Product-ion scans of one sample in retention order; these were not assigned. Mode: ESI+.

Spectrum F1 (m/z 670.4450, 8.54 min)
**Large** 670.439
**Small** 87.052, 99.084, 117.059, 117.095, 157.106, 157.126, 175.103, 175.137, 177.114, 186.128, 233.174, 255.160, 313.200, 331.170, 389.211, 389.252, 429.286, 445.286, 447.263, 505.299, 563.332, 563.385, 610.079, 621.382, 641.443, 641.931, 667.431

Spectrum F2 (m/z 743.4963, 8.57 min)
**Large** 743.487
**Small** 99.086, 103.044, 108.089, 115.080, 117.095, 157.107, 157.125, 175.137, 186.127, 215.151, 233.178, 313.198, 331.210, 389.255, 438.288, 447.294, 467.316, 477.273, 505.331, 535.310, 563.375, 593.350, 621.415, 651.392, 679.454, 709.438, 737.498

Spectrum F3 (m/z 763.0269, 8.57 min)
**Large** 87.048, 115.080, 117.096, 157.125, 175.137, 233.178, 753.459, 759.512, 759.863
**Small** 81.036, 103.042, 157.107, 165.085, 186.128, 215.149, 313.202, 389.253, 405.208, 447.292, 463.251, 505.332, 563.378, 579.333, 580.346, 621.420, 637.372, 695.420, 760.005

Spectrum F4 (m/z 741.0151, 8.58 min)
**Large** 99.084, 103.042, 115.080, 117.095, 157.109, 157.125, 175.135, 186.128, 233.177, 331.210, 380.249, 389.250, 409.265, 409.771, 438.288, 447.289, 467.311, 496.330, 505.336, 563.375, 651.392, 709.438, 737.505
**Small** 371.244, 419.224, 525.350, 535.308, 621.419

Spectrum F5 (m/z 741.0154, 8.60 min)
**Large** 99.085, 115.080, 117.095, 157.125, 175.136, 186.127, 233.176, 291.219, 313.200, 331.214, 380.251, 389.253, 409.272, 438.289, 447.293, 467.317, 467.807, 496.334, 505.332, 525.362, 563.371, 679.454, 709.430, 737.503
**Small** 103.044, 157.108, 351.230, 477.270

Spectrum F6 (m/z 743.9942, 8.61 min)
**Large** 743.989
**Small** 87.049, 99.086, 103.043, 108.090, 117.095, 157.123, 175.136, 186.127, 233.180, 313.197, 371.240, 389.255, 409.273, 438.288, 447.288, 467.304, 477.268, 496.333, 505.336, 535.313, 563.377, 593.349, 621.424, 651.395, 679.458, 709.432, 737.496

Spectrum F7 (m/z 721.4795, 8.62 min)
**Large** 721.474
**Small** 87.051, 103.041, 108.090, 115.078, 117.096, 157.107, 157.126, 175.136, 186.127, 215.148, 233.175, 291.217, 313.202, 389.252, 433.238, 447.291, 505.328, 549.328, 563.381, 607.371, 621.409, 665.408, 666.406, 692.472, 718.116, 718.456, 719.478

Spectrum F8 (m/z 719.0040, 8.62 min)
**Large** 99.083, 103.043, 115.078, 117.094, 157.106, 157.126, 175.136, 233.178, 313.198, 375.200, 389.253, 433.237, 447.294, 491.289, 607.364, 665.407, 715.479
**Small** 87.048, 118.099, 161.085, 186.131, 215.158, 291.217, 505.348, 506.340, 549.332, 692.974, 716.421

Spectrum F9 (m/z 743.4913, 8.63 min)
**Large** 743.487
**Small** 99.085, 115.081, 117.095, 157.126, 175.137, 186.128, 215.160, 233.177, 244.170, 255.162, 313.199, 331.210, 389.254, 409.265, 438.287, 438.794, 447.295, 467.312, 496.332, 505.340, 525.348, 563.372, 621.417, 622.422, 679.459, 681.456, 737.490

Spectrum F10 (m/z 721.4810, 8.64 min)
**Large** 721.472
**Small** 89.065, 99.086, 103.043, 108.089, 117.095, 131.072, 133.088, 157.125, 175.135, 186.128, 233.177, 313.200, 331.216, 371.243, 375.203, 389.248, 433.243, 447.295, 448.296, 503.322, 505.337, 563.375, 579.367, 607.359, 665.414, 718.228, 719.467

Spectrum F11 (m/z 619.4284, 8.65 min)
**Large** 99.085, 115.079, 117.095, 133.089, 175.137, 177.114, 233.177, 313.200, 371.244, 389.249, 447.294, 481.267, 505.334, 540.002, 558.013, 563.383, 597.345
**Small** 87.049, 331.216, 390.253, 484.295, 513.311, 535.348, 539.302, 607.387, 617.381

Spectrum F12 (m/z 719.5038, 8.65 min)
**Large** 117.095, 175.136, 389.252, 607.363
**Small** 81.036, 87.050, 99.087, 108.089, 118.098, 157.105, 157.128, 161.084, 184.077, 186.127, 233.181, 255.161, 375.197, 433.240, 447.288, 549.327, 665.405, 715.988, 716.483

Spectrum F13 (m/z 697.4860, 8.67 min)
**Large** 87.047, 89.065, 99.085, 108.090, 115.081, 117.059, 117.094, 133.089, 157.109, 157.123, 166.093, 175.136, 233.178, 331.177, 389.213, 389.253, 447.254, 447.296, 505.319, 563.379, 595.374, 621.380, 670.457, 679.426
**Small** 175.101, 188.105, 506.304, 695.484

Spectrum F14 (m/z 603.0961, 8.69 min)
**Large** 89.065, 99.084, 115.081, 117.095, 157.129, 166.093, 175.132, 177.117, 233.180, 255.160, 331.214, 371.243, 375.230, 389.252, 437.241, 447.291, 462.281, 491.310, 495.280, 503.314, 505.336, 506.356, 549.357, 553.320, 563.375, 578.371, 601.046, 601.407

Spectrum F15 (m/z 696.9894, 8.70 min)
**Large** 115.079, 117.060, 117.095, 157.125, 175.136, 186.128, 233.179, 371.245, 389.251, 447.297, 505.301, 505.341, 563.347, 693.473, 693.987
**Small** 99.085, 118.099, 133.089, 215.142, 291.227, 313.202, 331.209, 389.215, 447.263, 621.383, 640.094, 670.455, 679.455

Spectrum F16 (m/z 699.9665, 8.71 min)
**Large** 699.963
**Small** 81.036, 99.086, 117.058, 117.095, 157.109, 175.138, 177.120, 186.128, 233.179, 255.163, 313.197, 389.214, 389.250, 447.263, 448.299, 505.302, 506.304, 563.350, 621.373, 621.414, 640.097, 670.455, 670.963, 671.455, 679.430, 680.449, 698.440

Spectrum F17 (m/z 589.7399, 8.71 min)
**Large** 115.079, 117.096, 175.135, 233.176, 313.196, 331.217, 371.238, 389.251, 393.207, 440.262, 447.296, 451.258, 469.293, 505.334, 509.289, 527.332, 556.843, 567.331, 586.383, 587.551
**Small** 89.064, 99.087, 177.120, 221.140, 382.224, 429.284, 487.314, 568.352

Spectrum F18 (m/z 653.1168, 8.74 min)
**Large** 89.065, 99.085, 115.078, 117.095, 133.090, 151.087, 157.128, 166.095, 175.135, 177.116, 188.107, 349.187, 389.238, 393.216, 421.236, 447.297, 449.278, 463.292, 479.289, 521.331, 551.351, 579.376, 595.403, 609.387, 637.404, 649.439, 650.086, 651.414

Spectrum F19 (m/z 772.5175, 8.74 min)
**Large** 772.509
**Small** 87.048, 99.085, 103.044, 108.091, 115.078, 117.095, 157.106, 157.128, 175.136, 186.130, 215.151, 233.176, 331.210, 371.245, 389.253, 390.256, 419.221, 447.296, 477.272, 505.341, 535.313, 563.375, 593.355, 651.393, 709.440, 710.438, 767.475

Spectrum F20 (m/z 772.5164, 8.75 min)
**Large** 772.507
**Small** 87.049, 99.084, 103.043, 115.080, 117.095, 133.092, 157.107, 157.129, 175.137, 186.129, 233.179, 244.169, 313.200, 331.211, 361.184, 389.251, 419.225, 447.295, 477.271, 505.329, 535.310, 563.380, 593.353, 621.418, 651.389, 709.437, 767.477

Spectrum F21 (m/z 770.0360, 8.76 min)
**Large** 99.085, 103.043, 115.079, 117.095, 157.125, 175.137, 186.127, 233.178, 389.255, 419.227, 447.298, 477.271, 593.351, 651.387, 709.435, 766.516, 767.475
**Small** 108.089, 133.091, 147.067, 215.149, 291.218, 331.210, 505.332, 535.312, 563.376, 710.432, 768.475

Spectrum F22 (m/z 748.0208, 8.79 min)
**Large** 744.845, 745.179, 745.512, 745.851
**Small** 87.050, 99.084, 103.043, 115.078, 117.094, 157.125, 161.083, 175.136, 186.129, 233.177, 244.168, 291.219, 331.211, 389.253, 433.240, 447.294, 491.280, 505.334, 549.327, 563.375, 607.375, 665.400, 723.446, 746.180

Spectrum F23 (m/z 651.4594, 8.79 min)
**Large** 89.065, 99.085, 115.079, 117.095, 133.091, 144.081, 157.128, 175.132, 177.118, 233.179, 313.197, 331.211, 389.253, 390.268, 429.285, 447.296, 477.270, 505.331, 525.287, 540.351, 563.392, 578.368, 648.431, 648.700, 648.936, 649.195, 649.421, 649.505

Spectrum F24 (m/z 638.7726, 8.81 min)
**Large** 89.064, 115.081, 117.095, 133.089, 144.082, 157.128, 175.138, 233.177, 389.255, 447.293, 481.266, 505.334
**Small** 87.049, 157.106, 177.114, 221.146, 331.207, 339.199, 455.282, 491.285, 513.319, 539.300, 542.340, 549.362, 563.370, 564.387, 581.060, 621.422

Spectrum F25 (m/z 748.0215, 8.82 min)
**Large** 744.846, 745.182, 745.514, 745.847
**Small** 87.049, 99.086, 103.044, 115.080, 117.095, 157.127, 175.138, 186.131, 233.180, 234.171, 291.216, 389.251, 433.245, 447.300, 505.332, 607.387, 665.416, 679.456, 688.127, 723.446, 744.513, 745.010, 746.182, 746.509

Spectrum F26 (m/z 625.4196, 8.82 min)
**Large** 622.030, 625.410
**Small** 87.051, 89.065, 117.095, 133.090, 144.084, 157.126, 166.094, 175.136, 177.117, 233.180, 313.198, 331.208, 389.245, 390.256, 447.296, 477.996, 491.316, 505.333, 520.329, 553.319, 567.301, 611.358, 621.417, 622.714, 623.038, 623.406

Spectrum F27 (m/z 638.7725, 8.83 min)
**Large** 89.065, 115.079, 117.094, 133.089, 144.083, 157.127, 175.136, 177.114, 233.179, 291.212, 313.203, 371.243, 389.252, 426.250, 447.297, 505.334, 506.339, 513.315, 539.305, 563.375, 571.361, 597.347, 621.411, 622.422, 636.418
**Small** 81.034, 331.217, 455.279

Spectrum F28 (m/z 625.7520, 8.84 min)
**Large** 117.095, 625.743
**Small** 87.048, 115.079, 133.088, 157.108, 175.137, 177.117, 233.179, 313.203, 331.206, 371.241, 389.252, 390.254, 433.266, 437.240, 447.293, 448.294, 462.283, 491.313, 505.333, 549.348, 563.378, 607.386, 611.359, 621.421, 622.025, 623.044

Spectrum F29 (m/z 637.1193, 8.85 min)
**Large** 115.079, 117.095, 133.090, 175.136, 233.177, 331.212, 389.255, 447.289, 481.263, 505.336, 563.379, 597.352, 611.073, 621.419, 635.068, 635.412
**Small** 87.048, 99.084, 137.110, 177.113, 186.124, 390.251, 448.302, 455.278, 513.315, 539.301, 542.336, 634.744

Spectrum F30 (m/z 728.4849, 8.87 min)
**Large** 728.481
**Small** 87.048, 99.085, 115.079, 117.059, 117.094, 133.089, 157.107, 157.124, 175.136, 177.123, 186.126, 233.178, 291.184, 291.216, 306.280, 313.198, 331.209, 389.210, 389.252, 447.261, 447.293, 505.331, 563.338, 621.418, 679.427, 699.488, 703.449

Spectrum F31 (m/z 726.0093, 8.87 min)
**Large** 99.085, 108.091, 115.078, 117.095, 157.123, 175.136, 186.127, 233.178, 389.251, 447.260, 563.342, 621.380, 679.418
**Small** 87.049, 117.059, 137.110, 157.109, 176.139, 215.148, 306.279, 313.200, 331.170, 389.221, 448.257, 505.328, 506.302, 699.473, 699.983

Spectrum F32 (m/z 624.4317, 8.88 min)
**Large** 622.028
**Small** 87.050, 89.066, 99.085, 115.078, 117.095, 133.088, 144.079, 166.093, 175.135, 233.177, 331.206, 387.236, 389.255, 404.246, 429.285, 433.261, 437.235, 438.236, 447.300, 462.282, 495.269, 505.335, 540.006, 563.373, 611.367, 621.418, 622.428

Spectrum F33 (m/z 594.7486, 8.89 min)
**Large** 115.079, 117.096, 175.137, 233.182, 313.204, 331.209, 349.183, 371.238, 389.248, 407.225, 447.293, 505.336, 563.377, 581.353
**Small** 87.050, 89.064, 133.092, 157.126, 166.094, 177.118, 360.213, 390.255, 435.253, 448.294, 523.310, 567.348, 591.374, 592.385

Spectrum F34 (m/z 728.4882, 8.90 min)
**Large** 728.480
**Small** 87.048, 99.086, 108.090, 115.080, 117.060, 117.094, 157.124, 175.136, 186.127, 233.179, 291.220, 306.280, 313.200, 331.210, 389.216, 389.255, 447.292, 505.300, 505.336, 563.341, 563.378, 621.380, 621.423, 674.101, 679.459, 699.477, 699.988

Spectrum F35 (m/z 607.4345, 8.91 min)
**Large** 87.050, 89.065, 99.085, 117.095, 133.089, 157.105, 166.095, 175.137, 177.116, 184.893, 233.177, 313.202, 331.212, 371.243, 389.255, 393.215, 440.269, 447.294, 448.300, 451.254, 469.295, 498.314, 505.339, 563.382, 567.337, 605.394, 605.733
**Small** 353.203

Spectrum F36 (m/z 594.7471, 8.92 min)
**Large** 87.047, 99.085, 117.095, 133.091, 157.127, 175.137, 233.179, 291.220, 313.204, 331.210, 349.191, 371.236, 389.249, 407.224, 418.253, 447.294, 505.330, 523.310, 563.376, 581.349, 591.386, 592.386
**Small** 108.088, 390.255, 465.271, 535.346, 564.379, 591.878

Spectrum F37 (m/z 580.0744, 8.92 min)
**Large** 59.055, 87.049, 89.064, 115.080, 117.095, 118.101, 133.089, 135.104, 157.120, 175.134, 299.141, 305.159, 313.204, 363.200, 387.234, 389.256, 425.262, 445.270, 447.295, 479.286, 505.336, 537.328, 549.345, 563.375, 577.390

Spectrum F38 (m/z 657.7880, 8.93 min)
**Large** 87.048, 89.064, 99.084, 117.094, 133.090, 157.124, 175.137, 177.114, 233.177, 389.254, 447.296, 449.271, 454.291, 651.425, 653.406
**Small** 144.079, 191.131, 305.160, 313.202, 405.253, 435.251, 463.286, 505.331, 521.332, 621.411, 654.408, 654.759, 655.094

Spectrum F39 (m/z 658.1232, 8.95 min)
**Large** 89.065, 99.083, 117.095, 133.091, 166.095, 175.137, 177.115, 389.255, 391.232, 621.413
**Small** 87.050, 115.079, 157.127, 233.179, 313.198, 393.211, 447.292, 477.294, 479.279, 505.343, 537.328, 549.343, 563.374, 593.389, 595.365, 609.378, 655.424, 655.759

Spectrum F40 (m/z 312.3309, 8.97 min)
**Large** 312.328
**Small** 88.080, 121.031, 150.056, 151.044, 232.080, 310.309

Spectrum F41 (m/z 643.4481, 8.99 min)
**Large** 99.086, 115.081, 117.095, 133.089, 157.125, 175.136, 233.179, 389.253, 447.293, 505.347, 640.418
**Small** 87.048, 89.066, 144.083, 177.116, 313.201, 331.207, 363.200, 405.243, 432.268, 433.280, 491.299, 506.339, 535.340, 563.378, 579.373, 640.078, 641.430

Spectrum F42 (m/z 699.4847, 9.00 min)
**Large** 699.475
**Small** 99.084, 103.044, 115.079, 117.094, 133.091, 157.106, 175.136, 186.127, 233.176, 291.220, 313.202, 331.216, 371.241, 389.251, 390.254, 447.290, 448.296, 505.332, 506.338, 563.373, 564.384, 621.418, 622.412, 644.759, 679.463, 680.459, 696.453

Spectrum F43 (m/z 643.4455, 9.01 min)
**Large** 87.049, 89.063, 99.085, 117.095, 133.089, 157.126, 175.135, 177.114, 233.176, 331.212, 389.252, 404.244, 447.292, 505.330, 553.310, 563.375, 611.361, 621.415
**Small** 108.092, 433.270, 487.323, 495.278, 506.331, 520.321, 549.357, 607.393, 640.411, 641.426

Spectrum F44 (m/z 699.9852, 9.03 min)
**Large** 699.980
**Small** 81.038, 87.048, 99.085, 115.079, 117.095, 133.090, 157.109, 157.125, 175.136, 186.126, 233.176, 313.198, 331.208, 371.239, 389.253, 390.252, 429.284, 447.292, 448.297, 505.335, 563.378, 564.384, 621.415, 622.425, 679.455, 698.119, 698.451

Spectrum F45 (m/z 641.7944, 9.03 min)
**Large** 89.065, 99.086, 115.078, 117.094, 133.089, 144.081, 157.124, 175.137, 186.126, 233.176, 313.205, 375.218, 389.251, 437.234, 447.292, 462.281, 491.305, 495.282, 505.329, 553.313, 563.375, 607.396, 611.359, 621.413, 638.719, 639.414, 639.744, 640.084

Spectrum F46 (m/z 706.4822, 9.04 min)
**Large** 87.049, 89.064, 99.084, 117.094, 133.088, 157.126, 175.135, 177.116, 233.180, 407.224, 461.286, 670.463
**Small** 115.078, 144.080, 166.092, 291.216, 363.203, 393.208, 505.329, 567.333, 579.375, 581.350, 609.386, 625.379, 639.389, 667.432, 670.955, 681.432

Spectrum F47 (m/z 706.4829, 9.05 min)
**Large** 87.049, 89.065, 99.085, 115.079, 117.094, 133.090, 175.136, 177.114, 233.177, 447.287, 505.334
**Small** 144.080, 157.124, 166.093, 188.107, 363.199, 391.238, 410.255, 421.241, 435.260, 479.282, 565.355, 623.401, 639.388, 667.421, 670.460, 681.441, 683.420

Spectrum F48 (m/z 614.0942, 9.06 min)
**Large** 117.095, 133.089, 175.137, 223.064, 285.012, 355.070, 356.072, 359.031, 389.247, 447.288, 505.330, 611.391, 611.893
**Small** 89.064, 99.085, 157.126, 177.119, 299.066, 331.211, 349.190, 371.104, 393.215, 407.228, 465.266, 523.309, 563.378, 581.352, 610.734

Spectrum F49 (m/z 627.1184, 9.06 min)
**Large** 223.066, 285.012, 299.064, 355.071, 356.072
**Small** 73.052, 117.095, 149.048, 167.058, 224.068, 225.046, 226.046, 267.002, 281.053, 286.012, 297.084, 300.065, 341.020, 357.069, 359.030, 360.031, 361.028, 371.101, 372.104, 373.095, 429.089, 447.295, 505.336

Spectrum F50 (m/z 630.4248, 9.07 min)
**Large** 223.066, 285.012, 299.064, 355.071, 356.073, 371.103, 630.417
**Small** 73.052, 91.062, 167.057, 224.067, 225.046, 267.001, 281.053, 286.012, 287.009, 297.085, 300.063, 301.061, 341.020, 357.069, 358.068, 359.031, 360.030, 372.104, 373.086, 429.088, 447.293

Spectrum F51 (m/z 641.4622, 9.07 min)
**Large** 639.410, 639.745
**Small** 87.047, 115.079, 117.095, 133.088, 144.079, 157.107, 157.128, 175.135, 186.125, 313.201, 389.251, 432.271, 433.265, 437.237, 447.293, 505.333, 520.323, 520.826, 563.378, 615.402, 621.421, 638.173, 638.381, 638.425, 639.915, 641.471

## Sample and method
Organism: Mus musculus
Acquired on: impact
Sample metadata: method: LC-MS C18 positive ESI, maXis Impact; time: day 0 post-infection; treatment: Trypanosoma cruzi infection (CL+Luc); extract: 50% methanol; material: feces; infection phase: pre; latitude and longitude as deposited: 32.84 N, 117.26 W; health: Chagas disease (infected)
